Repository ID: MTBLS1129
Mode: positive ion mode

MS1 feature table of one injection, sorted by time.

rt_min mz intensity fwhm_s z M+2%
7.07 554.334 1.0e4 3 2 -
7.07 592.347 9.9e3 4 1 -
7.07 808.027 9.0e3 3 2 -
7.07 626.303 8.2e3 4 1 -
7.07 839.522 6.2e3 3 2 -
7.07 806.553 4.4e3 2 - -
7.07 324.140 4.4e3 3 - -
7.08 546.776 2.9e4 3 - -
7.08 332.628 6.3e3 4 - -
7.08 630.300 5.2e3 2 - -
7.08 646.278 1.8e4 5 1 20
7.08 625.312 1.3e4 3 - -
7.08 546.894 7.0e3 2 - -
7.08 622.383 6.9e3 3 1 -
7.08 315.648 5.3e3 4 2 -
7.08 630.310 4.8e3 4 - -
7.09 631.328 2.6e4 3 1 -
7.09 323.638 1.2e4 4 1 -
7.09 622.390 7.5e3 2 1 -
7.09 614.334 7.3e3 3 - -
7.09 468.391 4.3e3 3 - -
7.10 806.565 5.7e3 3 - -
7.10 478.328 5.5e3 6 - -
7.10 143.955 5.0e3 5 - -
7.11 535.331 8.8e3 3 2 -
7.11 214.916 6.8e3 7 - -
7.11 97.990 1.1e4 9 - -
7.11 142.977 9.7e3 8 - -
7.11 496.338 5.6e3 4 - -
7.11 724.531 4.9e3 3 - -
7.11 280.263 4.5e3 8 - -
7.12 84.959 1.1e4 8 - -
7.12 514.303 5.0e3 3 - -
7.13 273.646 2.6e4 3 2 -
7.13 508.567 2.6e4 3 1 -
7.13 367.320 2.6e4 3 1 -
7.13 503.244 1.6e4 4 - -
7.13 385.285 5.2e3 3 - -
7.13 297.237 4.3e3 4 - -
7.13 490.326 2.7e4 3 1 -
